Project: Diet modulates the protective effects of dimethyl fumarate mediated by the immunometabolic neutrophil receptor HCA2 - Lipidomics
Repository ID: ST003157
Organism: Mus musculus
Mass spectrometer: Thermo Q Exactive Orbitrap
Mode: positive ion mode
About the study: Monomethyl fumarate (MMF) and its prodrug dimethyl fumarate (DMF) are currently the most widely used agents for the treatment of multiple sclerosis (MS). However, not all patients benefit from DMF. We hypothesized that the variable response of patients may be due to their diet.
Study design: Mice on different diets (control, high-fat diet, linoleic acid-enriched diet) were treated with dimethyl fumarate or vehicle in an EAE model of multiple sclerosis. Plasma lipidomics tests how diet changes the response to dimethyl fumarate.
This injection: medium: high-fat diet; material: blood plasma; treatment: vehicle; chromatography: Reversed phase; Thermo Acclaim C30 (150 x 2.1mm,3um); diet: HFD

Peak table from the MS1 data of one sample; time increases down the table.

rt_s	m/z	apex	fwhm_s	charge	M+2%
1149	430.913	2.4e5	142	-	-
1149	1819.467	2.4e5	12	1	-
1149	1848.428	2.3e5	11	-	-
1149	1195.658	2.3e5	14	-	-
1149	899.765	1.9e5	23	-	-
1151	1824.426	1.8e6	14	1	-
1151	1018.779	1.8e6	8	1	27
1151	1023.738	1.1e6	8	1	-
1151	902.728	8.0e5	14	1	-
1151	1009.795	4.2e5	11	-	-
1151	854.723	2.9e5	19	1	-
1151	990.802	1.9e5	18	-	-
1151	798.730	1.6e5	9	-	-
1153	916.794	1.3e6	40	1	-
1153	752.674	3.3e5	14	-	-
1153	803.634	3.0e5	7	-	-
1153	798.676	2.8e5	10	-	-
1153	1020.833	2.5e5	23	1	-
1153	883.775	2.4e5	16	-	-
1153	444.929	2.0e5	146	-	-
1153	1263.645	1.7e5	9	-	-
1153	1045.837	1.5e5	14	-	-
1155	847.677	8.0e6	24	1	-
1155	571.471	1.3e6	16	1	-
1155	778.690	8.5e5	16	1	20
1155	1748.392	8.4e5	26	1	-
1155	687.567	7.6e5	12	1	-
1155	911.761	3.2e5	10	-	-
1155	689.582	2.8e5	20	1	-
1155	1040.799	2.5e5	25	1	-
1155	1588.287	2.3e5	8	1	-
1155	966.811	2.1e5	21	-	-
1155	548.474	1.9e5	8	-	-
1155	757.630	1.8e5	21	1	-
1155	1035.844	1.6e5	19	-	-
1155	838.837	1.6e5	99	-	-
1156	875.698	3.8e6	15	-	-
1156	912.764	2.6e6	17	1	-
1156	917.719	1.9e6	10	-	-
1156	913.668	1.1e6	10	1	-
1156	804.706	8.9e5	14	1	24
1156	783.645	7.4e5	10	1	-
1156	1798.411	6.7e5	12	1	-
1156	809.661	6.4e5	10	1	-
1156	962.778	6.3e5	29	-	-
1156	863.650	6.3e5	20	1	29
1156	942.687	4.0e5	14	-	-
1156	1699.380	3.7e5	8	-	-
1156	934.761	3.6e5	10	1	-
1156	685.552	3.3e5	12	1	-
1156	891.665	3.1e5	8	-	-
1156	967.734	2.7e5	8	-	-
1156	868.650	2.3e5	8	-	-
1156	310.309	2.0e5	24	-	-
1156	977.811	1.9e5	10	-	-
1156	702.863	1.8e5	141	-	-
1159	886.747	1.0e6	20	1	-
1159	891.705	6.6e5	8	-	-
1159	885.692	5.3e5	17	1	-
1159	937.720	2.5e5	16	-	-
1159	498.901	2.2e5	135	-	-
1159	991.809	1.5e5	16	-	-
1161	1850.440	2.2e6	12	1	-
1161	911.707	6.7e5	19	1	-
1163	830.723	1.5e6	15	1	-
1163	1774.408	1.5e6	25	1	-
1163	969.831	1.1e6	15	1	36
1163	890.778	1.1e6	15	1	-
1163	956.765	8.4e5	15	1	-
1163	1846.481	7.5e5	9	-	-
1163	1167.699	7.4e5	10	-	-
1163	835.678	5.6e5	12	-	-
1163	942.809	4.5e5	15	-	-
1165	986.788	9.9e6	10	1	25
1165	999.737	6.4e6	13	1	-
1165	1017.711	5.6e6	10	1	33
1165	647.501	4.8e6	10	1	-
1165	985.792	4.6e6	10	-	-
1165	597.486	3.5e6	22	-	-
1165	1821.484	2.9e6	13	1	-
1165	1153.683	2.9e6	10	1	26
1165	1221.668	1.7e6	10	1	-
1165	938.778	1.6e6	22	1	-
1165	907.756	1.4e6	27	-	-
1165	1289.660	1.3e6	10	1	-
1165	1927.477	1.3e6	10	-	-
1165	1007.684	1.2e6	10	-	-
1165	1014.806	1.2e6	10	1	47
1165	1425.389	1.1e6	10	1	83
1165	1034.702	1.1e6	10	1	-
1165	1795.468	1.0e6	13	1	-
1165	880.737	9.9e5	21	1	-
1165	1290.405	8.6e5	10	1	88
1165	1892.428	8.3e5	10	1	-
1165	1000.831	7.9e5	10	-	-
1165	1235.683	7.8e5	10	-	-
1165	1357.650	7.7e5	13	-	-
1165	1425.634	7.0e5	10	-	-
1165	1085.695	6.2e5	13	-	-
1165	1144.657	5.0e5	10	1	-
1165	256.299	4.5e5	34	-	-
1165	982.785	3.7e5	16	-	-
1168	811.602	4.0e5	20	-	-
1168	826.700	4.0e5	20	-	-
1168	641.511	3.2e5	15	-	-
1171	1826.440	8.3e6	17	1	-
1171	1800.425	5.0e6	8	1	-
1171	1725.400	2.6e6	12	-	-
1171	889.667	1.9e6	25	1	-
1171	852.713	1.1e6	20	-	-
1173	766.690	7.9e6	13	1	15
1173	915.682	6.6e6	10	1	-
1173	1776.424	6.4e6	15	1	-
1173	1750.408	3.4e6	13	1	-
1173	771.646	3.3e6	10	1	-
1173	369.350	3.1e6	10	1	-
1173	740.674	2.2e6	15	1	-
1173	936.775	1.5e6	15	1	-
1173	887.708	1.4e6	12	-	-
1173	493.424	9.4e5	10	-	-
1176	877.726	4.4e6	17	-	-
1176	1674.378	3.1e6	12	1	-
1176	1852.454	3.1e6	12	1	-
1176	706.612	1.3e6	12	1	-
1176	711.567	1.1e6	13	1	-
1178	602.521	9.8e6	13	-	-
1178	1700.394	7.9e6	13	1	-
1178	962.790	7.1e6	10	1	31
1178	1802.438	6.9e6	18	1	-
1178	932.767	6.6e6	13	1	-
1178	993.711	5.8e6	10	1	-
1178	920.692	5.7e6	10	-	-
1178	905.749	5.4e6	10	1	-
1178	1696.443	4.4e6	10	-	-
1178	856.737	4.1e6	16	1	-
1178	1797.486	3.1e6	13	1	-
1178	920.892	2.4e6	10	-	-
1178	1771.471	1.8e6	15	1	-
1178	1848.509	1.7e6	10	-	-
1178	1746.455	1.6e6	10	-	-
1178	860.743	1.2e6	10	-	-
1178	937.723	1.1e6	15	-	-
1178	1573.335	1.0e6	10	-	-
1178	651.526	8.0e5	13	-	-
1178	1745.457	7.3e5	22	-	-
1180	941.696	9.9e6	13	1	34
1180	1823.501	9.0e6	10	1	-
1180	575.502	8.2e6	13	1	-
1180	1020.798	7.3e6	13	1	-
1180	1721.456	6.5e6	15	1	-
1180	1624.364	5.6e6	13	1	80
1180	495.439	5.5e6	10	1	-
1180	1873.518	5.4e6	10	1	95
1180	649.518	5.1e6	26	-	-
1180	958.783	4.9e6	10	1	-
1180	991.712	4.9e6	13	1	-
1180	1598.347	4.9e6	10	1	-
1180	801.695	4.3e6	10	1	-
1180	961.795	3.2e6	13	-	-
1180	839.650	2.9e6	10	1	-
1180	1012.807	2.5e6	10	1	-
1180	1129.685	2.3e6	10	1	-
1180	1929.491	2.2e6	10	-	-
1180	1619.405	2.1e6	10	1	-
1180	1043.726	1.7e6	10	-	-
1180	891.667	1.2e6	10	-	-
1180	1073.896	8.8e5	18	1	-
1183	1752.425	9.7e6	11	1	-
1183	1650.380	5.4e6	11	1	62
1183	1747.470	5.2e6	14	1	-
1183	545.455	1.1e6	21	-	-
1183	991.811	6.2e5	13	-	-
1186	1676.395	7.1e6	8	1	-
1186	1697.453	5.7e6	14	1	-
1186	1773.485	5.4e6	14	1	-
1186	1671.441	3.5e6	11	-	-
1186	1645.424	1.9e6	11	-	-
1186	919.811	8.5e5	26	-	-
1189	1804.453	8.7e6	28	-	-
1189	1723.469	8.6e6	11	1	71
1189	891.682	5.8e6	8	1	-
1189	912.777	2.8e6	19	-	-
1189	918.807	8.7e5	32	-	-
1192	1799.505	5.4e6	22	-	-
1192	571.470	2.7e6	14	-	-
1192	941.800	1.1e6	19	-	-
1194	969.713	8.2e6	16	-	-
1194	937.794	7.0e6	13	-	-
1194	897.891	4.5e6	11	-	-
1194	1001.752	4.5e6	22	1	-
1194	650.521	3.0e6	26	-	-
1194	1105.683	2.4e6	13	1	-
1194	914.777	1.9e6	19	1	-
1194	861.735	1.8e6	11	-	-
1194	1173.672	1.5e6	25	-	-
1194	959.684	1.5e6	13	1	-
1194	780.707	1.4e6	19	-	-
1194	888.765	1.3e6	26	-	-
1194	617.512	1.1e6	22	-	-
1194	675.530	7.3e5	25	-	-
